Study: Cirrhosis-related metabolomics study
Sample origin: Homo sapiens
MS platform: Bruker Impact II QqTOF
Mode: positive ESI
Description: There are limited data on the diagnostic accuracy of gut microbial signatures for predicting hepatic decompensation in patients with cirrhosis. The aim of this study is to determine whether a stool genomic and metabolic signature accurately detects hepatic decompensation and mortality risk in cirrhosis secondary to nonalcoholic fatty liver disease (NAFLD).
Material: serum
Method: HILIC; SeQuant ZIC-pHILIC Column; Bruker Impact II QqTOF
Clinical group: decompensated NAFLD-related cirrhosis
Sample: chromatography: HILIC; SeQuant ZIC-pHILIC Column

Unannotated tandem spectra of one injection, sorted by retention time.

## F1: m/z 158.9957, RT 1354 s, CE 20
98.9747|100

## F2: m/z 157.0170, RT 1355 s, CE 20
98.9755|100

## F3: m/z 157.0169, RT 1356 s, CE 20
98.9761|100

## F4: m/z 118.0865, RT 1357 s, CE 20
118.0870|100

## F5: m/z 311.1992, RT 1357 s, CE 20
311.1991|100

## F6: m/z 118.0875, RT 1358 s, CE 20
118.0865|100

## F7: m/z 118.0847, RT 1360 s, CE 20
118.0858|100

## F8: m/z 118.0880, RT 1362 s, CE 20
118.0866|100

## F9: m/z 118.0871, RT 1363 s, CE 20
118.0872|100

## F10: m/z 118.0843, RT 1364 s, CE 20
118.0866|100

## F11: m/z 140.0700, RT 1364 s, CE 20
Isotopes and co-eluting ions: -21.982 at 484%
83.0215|100

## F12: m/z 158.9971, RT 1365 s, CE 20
98.9750|100

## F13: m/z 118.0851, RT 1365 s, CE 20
118.0858|100

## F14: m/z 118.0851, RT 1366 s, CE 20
118.0862|100

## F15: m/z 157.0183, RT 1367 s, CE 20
98.9751|100

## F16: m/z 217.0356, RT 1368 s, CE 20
116.9847|43;98.9756|100

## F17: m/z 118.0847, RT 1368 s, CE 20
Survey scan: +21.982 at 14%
118.0869|100

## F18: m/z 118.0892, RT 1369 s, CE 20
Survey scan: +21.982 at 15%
118.0864|100

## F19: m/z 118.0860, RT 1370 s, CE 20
118.0865|100

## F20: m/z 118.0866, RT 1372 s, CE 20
118.0863|100

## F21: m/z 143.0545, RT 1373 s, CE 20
83.0216|100

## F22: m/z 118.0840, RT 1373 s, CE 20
118.0864|100

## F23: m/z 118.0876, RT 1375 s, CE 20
118.0863|100

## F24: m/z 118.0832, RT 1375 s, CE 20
118.0858|100

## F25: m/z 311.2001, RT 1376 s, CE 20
311.1991|100

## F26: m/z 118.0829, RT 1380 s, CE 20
118.0864|100

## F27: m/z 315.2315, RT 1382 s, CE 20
315.2334|100

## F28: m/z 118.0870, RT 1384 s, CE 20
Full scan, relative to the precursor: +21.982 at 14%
118.0863|100

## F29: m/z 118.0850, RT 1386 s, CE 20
118.0876|100

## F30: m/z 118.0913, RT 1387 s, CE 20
118.0860|100

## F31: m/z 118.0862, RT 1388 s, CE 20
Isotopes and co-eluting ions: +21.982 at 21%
118.0862|100

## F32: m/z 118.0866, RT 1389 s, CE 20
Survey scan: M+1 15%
118.0856|100

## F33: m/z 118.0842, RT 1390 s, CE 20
118.0847|100

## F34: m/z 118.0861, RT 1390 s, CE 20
118.0857|100

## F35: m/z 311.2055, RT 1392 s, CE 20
311.1985|100

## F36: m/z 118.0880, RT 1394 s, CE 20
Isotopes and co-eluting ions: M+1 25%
118.0862|100

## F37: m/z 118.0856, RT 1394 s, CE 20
118.0863|100

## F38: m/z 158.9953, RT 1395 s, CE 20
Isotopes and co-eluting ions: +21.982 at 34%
98.9744|100

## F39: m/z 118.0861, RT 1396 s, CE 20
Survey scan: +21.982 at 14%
118.0869|100

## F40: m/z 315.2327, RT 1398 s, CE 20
315.2301|100

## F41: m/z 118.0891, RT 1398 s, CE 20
118.0854|100

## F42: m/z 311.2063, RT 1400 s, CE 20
311.1992|100

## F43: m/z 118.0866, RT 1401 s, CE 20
118.0854|100

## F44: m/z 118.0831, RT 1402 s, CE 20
118.0866|100

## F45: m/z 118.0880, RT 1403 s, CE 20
118.0863|100

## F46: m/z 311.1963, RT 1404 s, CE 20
311.2010|100

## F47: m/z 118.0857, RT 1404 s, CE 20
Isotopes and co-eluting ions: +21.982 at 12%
118.0863|100

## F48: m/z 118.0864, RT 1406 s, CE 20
118.0873|100

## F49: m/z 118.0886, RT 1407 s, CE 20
118.0861|100

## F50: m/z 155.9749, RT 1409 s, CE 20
98.9754|100

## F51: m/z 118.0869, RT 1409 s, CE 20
118.0864|100

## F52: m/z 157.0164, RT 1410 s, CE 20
98.9754|100

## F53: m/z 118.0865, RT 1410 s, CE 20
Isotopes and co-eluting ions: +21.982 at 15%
118.0868|100

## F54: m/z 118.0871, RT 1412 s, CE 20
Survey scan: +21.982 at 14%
118.0860|100

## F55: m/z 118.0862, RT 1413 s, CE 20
118.0859|100

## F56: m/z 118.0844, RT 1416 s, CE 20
118.0865|100

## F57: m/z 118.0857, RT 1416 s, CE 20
118.0854|100

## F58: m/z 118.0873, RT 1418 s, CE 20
118.0860|100

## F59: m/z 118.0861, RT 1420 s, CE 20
118.0863|100

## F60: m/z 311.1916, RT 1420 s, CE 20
311.2007|100

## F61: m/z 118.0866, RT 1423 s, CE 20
118.0860|100

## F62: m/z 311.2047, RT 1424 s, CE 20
311.2009|100

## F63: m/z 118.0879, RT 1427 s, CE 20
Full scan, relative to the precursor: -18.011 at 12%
118.0863|100

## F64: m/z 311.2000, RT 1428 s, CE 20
311.1985|100

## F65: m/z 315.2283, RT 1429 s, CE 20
315.2303|100

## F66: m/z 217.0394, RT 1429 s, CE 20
116.9858|55;98.9749|100

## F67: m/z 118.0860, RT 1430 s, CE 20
118.0859|100

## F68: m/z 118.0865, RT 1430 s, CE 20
118.0857|100;72.0809|43

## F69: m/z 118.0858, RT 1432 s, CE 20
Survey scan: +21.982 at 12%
118.0865|100

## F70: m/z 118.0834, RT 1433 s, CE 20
118.0860|100

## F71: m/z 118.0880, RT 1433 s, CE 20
118.0859|100

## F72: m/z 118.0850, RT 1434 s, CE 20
118.0864|100

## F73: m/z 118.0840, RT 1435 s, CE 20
118.0853|100

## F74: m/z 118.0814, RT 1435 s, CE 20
118.0860|100

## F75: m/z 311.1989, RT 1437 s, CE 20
311.1992|100

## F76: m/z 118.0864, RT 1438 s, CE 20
118.0859|100

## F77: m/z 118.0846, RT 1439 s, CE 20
118.0862|100

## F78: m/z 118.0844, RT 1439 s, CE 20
118.0860|100

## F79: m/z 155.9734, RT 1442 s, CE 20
98.9750|100

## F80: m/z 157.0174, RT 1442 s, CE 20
98.9751|100

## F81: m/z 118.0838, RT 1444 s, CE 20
118.0860|100

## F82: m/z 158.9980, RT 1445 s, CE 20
98.9756|100

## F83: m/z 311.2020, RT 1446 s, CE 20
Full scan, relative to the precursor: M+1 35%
311.1983|100

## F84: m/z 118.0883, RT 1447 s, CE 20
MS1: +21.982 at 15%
118.0870|100

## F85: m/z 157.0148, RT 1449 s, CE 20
98.9751|100

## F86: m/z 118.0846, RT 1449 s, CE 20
118.0862|100

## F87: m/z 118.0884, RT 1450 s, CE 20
118.0866|100

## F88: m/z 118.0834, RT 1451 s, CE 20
118.0863|100

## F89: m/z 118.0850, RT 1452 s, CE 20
118.0861|100

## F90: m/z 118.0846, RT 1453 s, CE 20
118.0864|100

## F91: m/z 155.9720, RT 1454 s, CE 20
98.9755|100

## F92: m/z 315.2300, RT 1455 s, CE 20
315.2316|100

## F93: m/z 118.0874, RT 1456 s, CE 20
118.0863|100

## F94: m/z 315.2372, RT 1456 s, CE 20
315.2299|100

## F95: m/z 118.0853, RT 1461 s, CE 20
118.0856|100

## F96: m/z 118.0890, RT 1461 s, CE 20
118.0868|100

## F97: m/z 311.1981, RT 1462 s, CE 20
311.2015|100

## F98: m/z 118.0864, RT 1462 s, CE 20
118.0863|100

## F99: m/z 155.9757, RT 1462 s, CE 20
98.9754|100

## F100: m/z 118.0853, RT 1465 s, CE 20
118.0865|100
